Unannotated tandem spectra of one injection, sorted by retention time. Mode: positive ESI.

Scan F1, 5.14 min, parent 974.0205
147.109	18
167.078	24
173.129	72
185.092	18
201.123	46
204.083	19
245.127	20
266.146	36
270.139	35
272.160	100
284.163	46
343.196	70
344.197	19
398.171	16
431.228	29
432.232	24
502.278	16
509.268	19
544.308	17
608.338	27
609.342	17
626.347	24
663.378	21
802.429	18
803.423	16
913.460	82
914.469	32
915.475	18

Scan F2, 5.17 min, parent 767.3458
133.086	3
148.082	3
155.074	2
163.039	3
177.109	4
203.103	3
205.096	3
215.140	2
225.108	4
241.081	2
309.186	2
343.161	3
466.231	2
501.193	2
519.197	100
520.201	44
521.202	10
590.306	2
622.241	2
640.249	10
641.254	8
642.265	13
643.273	4
644.276	4
747.317	3
765.333	38
765.409	12
767.345	15

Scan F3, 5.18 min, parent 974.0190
115.115	15
159.090	18
163.037	33
167.082	15
173.126	50
177.057	16
185.089	19
201.124	52
215.137	14
242.145	19
272.159	76
284.159	20
315.198	16
343.198	47
386.398	15
408.226	19
413.214	18
544.315	19
545.312	21
627.344	16
628.342	21
691.371	16
787.419	19
802.414	22
802.932	15
803.402	19
913.461	100
914.469	28

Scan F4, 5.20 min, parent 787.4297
126.054	11
133.086	20
137.057	12
157.131	12
163.037	19
164.045	11
177.111	10
178.118	13
200.120	11
203.081	10
256.123	13
287.147	12
294.148	11
305.153	12
315.160	12
341.173	12
342.152	11
349.184	13
391.179	11
393.212	14
481.253	11
525.282	11
564.259	10
570.324	11
613.333	12
636.449	10
784.412	17
787.431	100

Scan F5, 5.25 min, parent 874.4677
120.078	16
159.091	92
160.093	42
177.111	16
233.163	51
234.164	18
261.158	31
272.172	100
278.109	17
287.055	23
302.135	22
322.154	19
328.167	24
447.238	40
464.195	19
515.260	17
583.358	70
584.363	21
604.309	24
621.197	19
677.306	31
678.328	18
697.391	23
698.406	18
709.369	17
744.889	20
810.479	38
811.489	19

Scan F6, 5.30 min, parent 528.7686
130.063	19
133.089	23
144.100	16
145.027	15
145.051	16
146.035	17
148.072	14
163.040	25
177.055	75
177.113	15
188.066	15
189.167	14
195.125	16
227.114	16
231.073	17
256.215	24
314.155	13
318.057	15
329.102	13
354.124	15
397.305	16
416.356	28
457.203	16
457.710	25
519.764	19
520.261	26
526.297	16
528.772	100

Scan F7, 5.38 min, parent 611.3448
120.081	11
147.043	12
148.061	11
169.137	21
170.135	10
195.113	13
197.129	29
201.123	20
209.093	12
217.133	26
227.108	11
245.114	100
246.112	15
258.179	14
292.202	10
295.189	15
296.197	21
312.156	13
313.149	14
342.178	31
365.147	27
366.146	11
367.270	20
393.259	14
395.265	16
455.268	25
556.327	12
583.316	17

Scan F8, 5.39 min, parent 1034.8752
126.053	34
147.045	25
148.053	16
195.119	15
197.131	17
204.085	19
212.099	21
274.159	25
302.149	16
303.154	17
372.189	24
420.732	17
469.246	32
517.774	32
518.265	22
536.685	16
566.805	19
591.322	19
614.828	100
615.330	100
615.832	24
621.828	28
625.306	17
702.351	16
729.871	16
793.012	15
850.454	41
1024.524	19

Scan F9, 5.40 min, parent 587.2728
343.161	100
343.765	3
344.162	29
345.164	1
464.208	10
465.215	9
466.223	6
467.230	5
468.234	1

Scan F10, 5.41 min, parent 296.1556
94.064	14
108.040	12
110.058	39
122.057	33
123.064	28
124.073	95
125.080	38
132.076	13
136.072	72
164.066	86
165.070	17
166.082	11
180.099	25
197.099	12
210.110	16
211.117	100
212.123	32
224.126	21
225.133	49
226.137	19
239.148	14
253.129	12
269.121	38
270.129	41
271.137	36
283.136	36
285.153	67
286.157	19

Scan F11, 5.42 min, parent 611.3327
147.042	5
163.032	5
202.080	5
215.134	4
245.108	16
279.141	4
303.132	5
313.144	5
321.149	21
322.152	4
325.146	14
326.147	4
343.158	26
344.162	9
365.139	100
366.143	28
367.147	7
381.105	7
399.118	7
481.250	4
488.201	12
489.211	6
490.220	16
491.220	9
506.179	7
567.275	6
590.291	5
609.269	4

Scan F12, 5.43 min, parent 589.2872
164.064	3
257.119	1
269.119	1
297.112	2
299.128	1
342.145	1
343.157	100
343.763	6
344.158	78
345.160	9
392.183	2
464.202	21
465.209	20
466.216	11
467.224	10
468.229	3
587.266	3
589.284	28

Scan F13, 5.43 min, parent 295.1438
94.062	21
108.041	18
110.055	34
122.055	31
123.062	12
124.071	61
125.078	22
136.071	69
148.069	10
164.065	56
165.068	11
180.095	20
210.108	12
211.115	77
212.120	32
224.124	15
225.131	34
226.135	16
239.147	14
265.123	20
269.116	29
270.125	25
271.133	42
282.123	16
283.135	37
284.139	12
285.149	100
286.153	15

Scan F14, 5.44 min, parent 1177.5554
244.123	1
283.097	1
343.152	27
344.156	6
345.159	2
464.203	4
465.206	4
466.217	3
467.224	6
587.264	14
588.267	10
589.017	1
589.138	1
589.280	100
590.110	1
590.161	1
590.284	40
591.293	18
592.297	3
593.304	2
628.225	1
1096.259	1

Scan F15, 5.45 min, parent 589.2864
164.065	1
297.113	1
343.157	100
343.761	3
344.158	46
345.160	5
464.203	10
465.209	10
466.216	6
467.224	4
468.228	1
587.268	2
589.284	16

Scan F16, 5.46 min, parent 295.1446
94.061	32
108.041	24
110.056	23
119.949	12
122.056	63
123.059	23
124.071	100
125.078	33
126.089	13
132.075	13
136.071	71
164.064	55
197.099	18
199.110	12
211.116	75
212.122	24
223.113	18
224.124	24
225.130	20
239.149	20
265.124	17
269.118	33
270.124	46
271.131	24
282.124	15
283.134	27
285.150	69
286.152	12

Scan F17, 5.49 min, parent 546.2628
120.076	19
145.026	25
158.077	41
159.116	21
163.034	19
177.050	45
199.144	41
201.158	24
209.127	23
213.159	33
223.141	16
227.177	20
241.152	23
277.187	19
281.041	17
287.112	16
309.242	17
319.234	21
337.247	52
338.244	34
343.155	17
357.131	19
399.107	18
412.277	100
413.275	25
427.177	16
435.214	22
445.215	18

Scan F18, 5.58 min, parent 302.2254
70.062	15
86.034	14
95.083	15
107.048	13
119.083	14
121.029	14
123.081	14
125.076	14
129.074	19
137.023	30
144.101	36
149.993	14
155.049	21
165.012	15
176.081	14
178.025	15
190.097	13
192.004	14
201.045	16
225.065	15
229.042	21
243.153	100
244.157	19
255.056	13
257.036	21
265.102	13
274.037	18
302.226	72

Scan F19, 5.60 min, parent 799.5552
129.099	7
147.039	7
151.103	6
157.132	7
171.107	7
185.124	5
211.143	6
213.157	8
217.114	32
218.119	6
226.110	6
244.091	12
244.118	7
259.168	7
284.188	6
288.150	9
319.232	9
337.243	22
355.256	78
356.254	15
357.165	7
373.263	100
374.271	11
375.279	10
399.211	6
413.230	8
470.252	8
583.334	10

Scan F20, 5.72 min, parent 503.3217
59.050	10
120.079	41
137.063	9
145.027	18
145.064	9
157.098	11
160.134	20
163.040	29
179.083	8
179.107	12
188.069	20
206.087	13
207.029	8
216.124	12
219.149	19
220.152	9
231.176	9
245.091	9
245.167	13
247.141	11
253.204	10
257.185	100
263.121	8
355.172	10
368.294	9
378.101	18
379.097	13
415.460	8

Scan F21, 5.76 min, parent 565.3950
119.053	13
143.117	11
147.116	13
149.092	17
161.062	12
175.113	14
247.109	10
251.079	10
260.092	10
271.106	12
282.057	10
319.240	11
328.193	10
329.225	10
365.100	10
411.104	13
411.668	11
412.277	10
418.265	11
427.280	10
429.268	11
439.183	9
452.329	10
478.021	10
494.341	10
503.188	9
563.324	34
565.394	100

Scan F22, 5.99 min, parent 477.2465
135.979	10
142.062	12
146.057	19
147.114	14
170.055	12
172.032	12
172.071	16
198.087	14
206.064	23
207.063	13
208.101	11
212.063	19
219.070	34
229.091	11
230.085	16
247.101	10
268.164	22
282.177	18
284.190	62
285.189	60
286.061	10
286.191	13
310.172	11
327.199	22
328.182	11
345.207	100
346.209	39
380.320	12

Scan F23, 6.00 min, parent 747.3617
131.080	4
133.087	4
136.073	3
159.088	3
161.126	4
167.104	3
181.042	3
199.142	3
217.149	3
222.104	2
227.174	3
245.147	7
247.166	3
259.164	5
271.106	3
285.171	2
337.244	13
338.244	5
355.215	4
355.254	100
356.257	42
357.263	7
363.177	3
373.264	43
374.267	12
391.276	3
514.586	3
559.187	3

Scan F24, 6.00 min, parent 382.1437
70.007	10
132.078	15
135.040	19
141.066	13
145.028	21
145.094	14
151.073	12
158.047	10
160.071	35
161.077	11
163.035	100
168.035	10
169.059	39
170.059	21
182.045	76
187.069	10
193.850	10
194.046	26
202.080	65
203.088	13
215.062	25
224.126	11
237.048	11
246.163	10
250.105	57
300.151	13
303.046	18
382.140	16

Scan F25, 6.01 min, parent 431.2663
95.084	3
109.100	4
129.060	3
132.092	4
133.098	4
145.096	4
177.127	4
193.124	4
196.113	4
201.155	4
224.058	4
227.172	4
245.023	3
287.188	5
289.961	4
291.102	3
291.141	4
309.214	4
328.190	4
336.692	3
355.258	11
356.259	9
357.262	4
411.205	9
412.213	5
429.154	4
429.216	4
431.266	100

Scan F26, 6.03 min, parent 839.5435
355.255	14
356.257	6
357.261	1
373.265	6
374.268	2
431.267	100
432.270	22
433.271	5
447.232	1
449.277	11
450.280	3
465.243	1
820.490	1
837.499	2

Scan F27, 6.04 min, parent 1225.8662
213.162	1
241.193	1
245.151	1
313.213	1
319.240	2
337.250	8
338.253	2
355.264	92
355.879	3
356.265	61
357.267	6
373.275	100
373.905	4
374.276	68
375.277	8
391.283	56
392.285	13
393.287	2
409.290	1
763.544	1
781.556	3
782.558	2
799.568	13
800.570	6
801.572	2
817.579	21
818.581	13
819.583	3

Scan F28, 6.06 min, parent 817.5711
145.097	1
159.113	2
167.102	1
173.128	1
199.143	1
207.134	2
213.159	5
227.174	2
241.189	4
245.148	4
247.163	2
259.163	2
261.178	2
273.178	1
313.209	2
319.234	5
320.238	1
337.245	15
338.248	4
355.259	100
355.873	4
356.260	71
357.262	7
373.267	85
374.270	27
375.272	3
391.276	10
392.278	2

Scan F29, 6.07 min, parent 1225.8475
337.245	5
355.257	85
356.259	27
357.262	3
373.268	100
374.269	34
375.272	3
391.276	26
392.279	6
781.544	2
799.555	5
800.557	3
817.567	10
818.568	5
819.572	1

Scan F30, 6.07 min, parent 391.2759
105.067	8
107.083	8
119.082	6
131.082	5
133.098	9
145.098	12
147.113	18
157.097	5
159.113	13
161.129	10
171.113	5
173.128	8
175.143	6
185.128	5
199.144	9
201.159	6
207.133	7
213.159	19
215.174	6
227.173	6
241.189	8
261.179	7
301.207	4
319.235	9
337.244	16
355.256	100
356.259	19
373.265	5

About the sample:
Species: Homo sapiens
Acquired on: maXis
Preparation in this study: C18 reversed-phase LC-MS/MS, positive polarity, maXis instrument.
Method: C18 LC-MS/MS, positive mode, maXis
Material: stool
Clinical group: inflammatory bowel disease
Title: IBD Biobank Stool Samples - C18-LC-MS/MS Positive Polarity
